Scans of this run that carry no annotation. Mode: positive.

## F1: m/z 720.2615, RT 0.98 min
115.0419 2
146.0614 10
159.0945 2
162.0555 6
188.0706 100
189.0731 12
190.0510 8
205.0961 21
206.1051 4
222.0773 13
223.0775 2

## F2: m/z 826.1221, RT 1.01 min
146.0616 2
188.0702 29
189.0755 4
203.0513 7
205.0958 14
206.0998 2
538.1572 1
539.1569 2
540.0059 2
622.0297 100
623.0316 15
624.0354 2
644.0092 4

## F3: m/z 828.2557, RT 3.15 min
97.0281 22
151.0400 19
152.0426 2
162.0549 44
163.0594 4
181.0487 7
190.0502 38
191.0537 4
222.0763 100
223.0805 16
224.0838 2
247.0597 13
248.0606 4
249.0696 1
265.0688 6
266.0771 2
283.0800 9
284.0918 2
384.1309 2

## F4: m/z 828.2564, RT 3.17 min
97.0291 15
151.0390 17
152.0429 2
162.0551 40
163.0580 4
181.0500 6
190.0498 36
191.0538 4
222.0763 100
223.0795 10
224.0814 1
247.0604 15
248.0607 1
265.0694 5
283.0793 8
284.0846 1
384.1248 1

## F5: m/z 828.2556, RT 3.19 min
97.0292 20
98.0325 2
151.0391 24
152.0421 2
162.0554 48
163.0587 5
181.0489 5
190.0501 44
191.0525 5
222.0762 100
223.0797 11
224.0781 1
247.0605 18
248.0641 3
265.0732 5
283.0821 7
284.0871 1
384.1273 1

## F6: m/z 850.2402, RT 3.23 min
190.0538 3
467.1116 4
644.0029 3
688.1866 21
689.1902 8
850.2388 100

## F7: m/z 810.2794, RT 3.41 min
85.0303 1
129.0559 1
129.1013 1
137.0264 2
147.0664 2
287.0520 2
327.0855 1
338.1023 2
339.0867 28
340.0907 6
354.0965 1
355.0800 15
356.1129 100
357.1167 23
358.1133 1
372.1085 52
373.1100 11
374.1109 2
502.1753 2
518.1641 8
519.1740 3
534.1655 2
644.0036 2
664.2234 10
665.2230 4
666.2020 2
680.2219 1
810.2811 57

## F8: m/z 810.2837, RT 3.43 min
85.0302 3
121.0293 2
129.0552 4
147.0661 1
338.1044 1
339.0867 20
340.0899 3
355.0811 8
356.1132 100
357.1158 21
358.1201 4
372.1094 25
373.1128 5
484.1626 1
502.1715 4
503.1707 2
518.1647 8
519.1687 3
534.1638 2
535.1665 1
664.2242 15
665.2286 5
666.2222 1
680.2290 1
810.2835 33

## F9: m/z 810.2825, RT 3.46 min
85.0299 4
129.0550 6
133.0496 1
147.0645 3
222.0749 1
338.1005 2
339.0873 11
340.0920 2
355.0805 4
356.1131 100
357.1156 20
358.1181 3
372.1086 52
373.1104 10
374.1137 1
502.1715 3
503.1698 2
518.1662 13
519.1691 4
534.1638 5
664.2230 17
665.2252 6
666.2310 3
680.2204 6
681.2238 2
810.2823 15

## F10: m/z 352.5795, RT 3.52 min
97.0295 11
120.0835 5
151.0401 100
152.0457 6
224.0251 4
236.0263 11
254.0288 7
260.0243 11
264.0222 6
278.0323 26
282.0262 8
296.0451 61
297.0529 9
314.0555 10
338.0559 4

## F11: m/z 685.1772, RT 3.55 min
97.0287 35
98.0303 9
102.0560 9
129.1009 14
136.0732 8
151.0394 95
162.0548 100
163.0599 11
181.0505 12
190.0495 50
222.0756 98
223.0816 18
244.0578 52
245.0712 13
247.0599 35
265.0709 11
283.0900 9
296.0482 12
353.0764 9
380.0638 10
387.0622 8
406.1168 8
422.0753 11
440.0886 11
446.0833 9
467.1162 47
590.1431 9
622.0302 15

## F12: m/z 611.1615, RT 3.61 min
84.0817 5
104.0563 9
120.0808 3
129.1033 32
130.0492 2
146.0649 10
155.1173 3
174.0585 8
187.0769 4
200.1354 3
201.1205 3
212.1409 2
218.1495 2
229.1270 2
230.1483 2
240.1366 4
258.1471 2
289.0891 6
289.1842 2
303.0501 100
304.0524 11
305.0539 3
329.1476 2
360.1259 3
439.2368 2
460.2301 2
516.2772 2
566.8216 2

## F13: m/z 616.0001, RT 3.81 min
70.0674 9
86.0973 20
129.1000 8
181.0970 18
183.1470 9
185.0423 10
185.1652 86
186.1670 12
199.1075 14
211.1446 14
213.1600 74
214.1609 11
245.1118 100
246.1102 9
282.1826 9
310.1414 13
316.1493 10
328.1483 21
331.0976 48
442.7198 9
455.9916 11
498.2365 25
498.7381 10
540.0026 17
540.2842 8
557.2965 9
603.3067 8
603.8134 7

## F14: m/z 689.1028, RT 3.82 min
97.0290 18
129.1031 5
145.0283 8
146.0634 4
149.0238 5
162.0551 77
163.0574 6
167.0345 34
168.0361 2
174.0576 2
177.0548 100
178.0588 8
189.0920 7
190.0500 52
191.0532 4
199.0757 4
207.0644 2
217.0859 9
222.0759 92
223.0796 7
227.0702 7
245.0812 24
246.0860 3
273.0767 3
291.0865 46
292.0894 6
309.0972 7
689.1026 2

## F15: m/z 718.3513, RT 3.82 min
97.0280 4
104.0541 5
129.1025 4
146.0627 10
162.0565 8
167.0381 3
174.0592 9
177.0546 9
190.0490 9
201.1220 3
207.0665 11
222.0748 15
244.0566 4
275.0910 4
289.0856 7
291.0852 3
321.0953 5
332.1216 3
360.1228 8
493.1326 4
494.1341 7
525.0686 3
603.2853 3
608.7753 2
714.1956 6
715.2018 100
716.2050 38
718.3544 6

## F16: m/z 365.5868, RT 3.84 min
97.0278 5
117.0344 35
118.0376 5
128.9874 6
145.0282 100
146.0332 6
149.0609 20
173.1286 6
177.0542 96
178.0588 10
201.0084 12
218.0121 5
219.0159 15
236.0213 10
237.0300 20
242.0308 5
246.0146 5
254.0325 14
260.0251 14
264.0192 6
278.0321 29
282.0250 15
296.0444 94
297.0446 7
314.0558 13
324.0351 8
350.0503 9
362.0558 6

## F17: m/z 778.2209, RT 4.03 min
97.0296 17
127.0388 2
129.1019 3
145.0291 6
149.0230 3
162.0547 16
163.0601 2
167.0345 20
168.0392 3
177.0090 2
177.0550 100
178.0584 9
189.0934 5
190.0501 13
201.0909 3
217.0885 3
218.0907 2
222.0768 42
223.0792 3
227.0719 5
245.0826 16
264.0828 2
273.0760 4
291.0861 26
292.0872 5
309.0974 8
557.1603 2
558.1555 2

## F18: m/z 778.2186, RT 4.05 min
97.0293 10
110.0695 2
136.0774 3
145.0296 5
149.0170 2
151.0395 3
162.0538 20
167.0330 22
168.0370 2
177.0552 100
178.0587 13
189.0886 6
190.0504 18
191.0510 3
207.0618 2
217.0835 7
222.0761 29
223.0756 5
227.0749 5
245.0777 11
246.0868 2
264.0871 3
273.0743 2
291.0858 20
292.0912 3
309.0978 3
477.1526 2
557.1453 2

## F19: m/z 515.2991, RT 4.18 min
120.0813 2
129.1028 6
457.2979 2
458.3014 2
515.2981 100

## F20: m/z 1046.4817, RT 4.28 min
136.0737 5
343.1464 6
427.1848 4
484.1998 8
501.2285 5
630.3096 8
658.2979 9
659.2968 8
1046.4778 100

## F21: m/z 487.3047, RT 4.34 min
485.2884 32
487.3051 100

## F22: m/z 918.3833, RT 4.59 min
136.0756 19
159.0919 8
181.0977 4
188.0704 5
205.0970 7
209.0915 4
241.1023 4
262.1197 14
269.0954 4
270.1256 5
286.1209 8
298.1222 23
316.1322 4
326.1166 4
343.1422 9
393.1596 4
454.2094 6
484.2032 19
485.2050 5
486.2166 8
502.2119 5
512.1992 4
526.2267 4
530.2067 100
531.2101 29
532.2091 8
547.2318 6
918.3842 8

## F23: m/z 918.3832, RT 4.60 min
136.0755 18
159.0910 10
188.0702 6
205.0961 9
209.0944 6
238.1182 4
241.1030 5
262.1175 15
269.0968 7
286.1218 7
298.1220 22
299.1255 5
316.1335 5
326.1176 6
343.1419 8
399.1663 5
454.2083 9
473.1855 5
484.2010 21
485.2079 5
486.2170 8
502.2153 5
512.1973 7
530.2064 100
531.2084 34
532.2061 9
547.2318 5
918.3833 6

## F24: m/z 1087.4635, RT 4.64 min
136.0773 12
159.0915 98
169.0755 15
268.1450 12
296.1400 60
302.1125 14
319.1367 25
324.1345 86
325.1346 15
381.1570 31
398.1811 54
399.1807 13
539.2400 100
540.2461 37
556.2650 23
567.2386 52
568.2380 15
584.2601 28
585.2623 16
682.2670 15
699.2922 44
700.2949 16
716.3152 20
927.4202 30
928.4226 16
955.4135 32
956.4153 21
1087.4609 19

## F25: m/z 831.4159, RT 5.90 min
173.0433 21
203.1826 5
331.0645 100
332.0645 8
359.0214 15
438.3357 5
483.3481 5
484.3518 5
523.3417 26
524.3552 7
621.3282 7
829.0223 6
831.4088 99

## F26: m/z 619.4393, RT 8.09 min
125.9888 2
204.9731 3
245.9403 2
267.9403 2
269.9361 2
287.9455 3
289.9428 5
290.9286 2
291.9410 2
329.9594 2
331.9549 10
349.9645 2
351.9632 6
353.9568 4
393.9719 14
411.9821 2
413.9749 10
415.9740 10
455.9884 12
457.9774 4
475.9936 17
477.9891 28
540.0059 74
541.0092 5
558.0151 22
559.0172 2
602.0257 2
619.4392 100

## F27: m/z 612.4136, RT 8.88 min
447.2974 5
612.4149 100

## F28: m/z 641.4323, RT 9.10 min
563.3861 4
641.4324 100

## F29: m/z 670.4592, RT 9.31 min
575.4999 12
667.4215 5
670.4533 100

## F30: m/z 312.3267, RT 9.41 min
88.0765 10
312.3269 100

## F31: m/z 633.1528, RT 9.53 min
223.0657 7
224.0664 5
225.0520 5
226.0493 3
285.0140 6
286.0111 4
287.0070 5
299.0635 10
300.0628 10
301.0636 9
302.0654 4
355.0695 10
356.0708 12
357.0686 19
358.0652 3
359.0283 6
360.0278 3
361.0276 5
373.0956 4
431.0855 3
633.1512 100

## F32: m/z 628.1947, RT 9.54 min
149.0429 5
167.0568 8
207.0307 4
223.0645 43
224.0661 11
225.0450 26
266.9875 5
281.0505 15
285.0076 31
286.0116 7
287.0057 6
299.0611 46
300.0593 20
301.0608 6
303.0203 6
341.0221 7
355.0184 5
355.0719 100
356.0704 39
357.0682 22
359.0279 29
360.0301 12
361.0257 5
371.1001 20
372.1019 5
373.0805 6
429.0824 7
430.0874 5

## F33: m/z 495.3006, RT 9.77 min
494.5661 44
495.2997 100
495.5701 16

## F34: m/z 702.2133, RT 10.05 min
167.0550 9
184.0759 67
223.0625 51
225.0425 13
239.0949 10
281.0497 13
285.0103 29
287.0080 11
297.0838 16
299.0628 53
300.0617 20
339.2887 10
341.0214 11
355.0705 100
356.0713 50
357.0730 21
359.0287 35
360.0273 20
361.0255 14
371.1007 33
372.1034 14
429.0865 34
430.0938 11
600.5080 13
601.5276 29
602.5156 19
603.5352 29
604.5427 10

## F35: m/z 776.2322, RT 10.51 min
73.0482 8
149.0448 9
167.0554 9
184.0738 42
223.0632 33
224.0644 9
225.0473 8
266.9985 5
281.0511 11
285.0100 22
297.0802 12
299.0618 54
300.0645 14
301.0607 9
341.0164 6
355.0703 100
356.0682 28
357.0663 21
359.0298 39
360.0298 10
361.0301 16
371.1017 40
372.1024 10
373.0965 10
429.0870 24
430.0890 15
431.0887 6
445.1193 8

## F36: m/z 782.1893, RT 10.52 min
117.0951 1
125.0002 2
175.1325 3
184.0729 100
185.0766 4
223.0641 2
233.1766 2
299.0599 1
300.0575 2
355.0777 3
356.0683 3
357.0670 3
358.0717 3
360.0237 2
374.0938 1
431.0760 1
780.5551 1
782.1898 28

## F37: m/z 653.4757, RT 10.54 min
317.2128 18
318.2111 3
337.2727 3
373.2373 6
374.2355 2
613.4829 2
650.6454 1
653.4750 100

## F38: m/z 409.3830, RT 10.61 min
107.0848 33
109.1027 58
133.1007 76
147.1140 37
149.1337 64
159.1146 67
161.1357 50
163.1461 44
173.1259 39
175.1503 32
203.1786 78
338.3414 37
409.3869 100

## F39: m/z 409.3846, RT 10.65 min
107.0864 52
109.1015 94
133.1040 53
135.1176 100
137.1310 53
142.1216 80
149.1332 72
189.1610 58
409.3867 91

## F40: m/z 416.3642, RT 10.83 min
122.0727 3
123.0789 3
135.0818 1
137.0601 2
150.0690 19
151.0755 100
152.0811 11
164.0836 3
165.0951 2
173.0962 2
177.0906 6
191.1069 17
192.1094 3
205.1225 3
416.3662 27

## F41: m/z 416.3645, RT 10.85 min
122.0715 1
123.0798 4
135.0808 2
138.0646 1
149.0984 1
150.0676 18
151.0752 100
152.0806 14
153.0813 2
163.0759 3
163.1053 1
164.0835 2
173.0936 2
176.0824 1
177.0918 6
178.0944 1
191.1064 15
192.1095 1
205.1219 2
373.3199 1
416.3656 20

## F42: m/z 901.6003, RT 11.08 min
305.9801 4
323.2583 4
591.3746 4
603.5350 22
604.5233 4
604.5641 6
707.4482 4
897.7531 11
898.7480 9
899.6251 7
899.7638 22
899.9730 4
901.5964 100

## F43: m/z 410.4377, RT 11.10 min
102.0921 5
186.1842 8
410.4369 100

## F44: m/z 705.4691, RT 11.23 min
124.0830 4
337.2755 7
637.4803 100
638.4814 53
639.4896 13

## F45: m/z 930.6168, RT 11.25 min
533.3242 6
591.3651 3
637.4850 4
649.4178 3
707.4630 4
765.5180 4
892.1243 5
926.7811 4
927.7255 4
927.7796 5
928.6226 5
930.6205 100

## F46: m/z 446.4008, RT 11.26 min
106.0657 100
107.0673 13
123.0421 5
443.3337 6

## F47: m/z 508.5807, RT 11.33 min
506.5680 6
508.5827 100

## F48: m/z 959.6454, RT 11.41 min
87.0457 3
475.2860 3
707.4526 3
823.5408 4
957.1556 2
957.6623 4
959.6411 100

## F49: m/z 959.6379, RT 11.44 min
200.1218 7
475.2805 4
591.3730 3
765.4957 5
823.5378 3
957.1682 5
959.6403 100

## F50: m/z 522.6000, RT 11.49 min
520.5815 16
522.5961 100

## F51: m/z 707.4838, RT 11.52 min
90.9767 2
325.2090 3
551.3270 3
639.4974 100
640.4993 40
641.5062 11
642.5184 2
663.4602 2
705.4596 2
705.7923 2

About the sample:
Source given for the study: food metagenome
Acquired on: maXis
Extract: ethanol-water
Method: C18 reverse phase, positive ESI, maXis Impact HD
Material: food
Data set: GFOP - Food - Plate1-26;28
Keywords: Food, Global FoodOmics, GFOP, Beverage
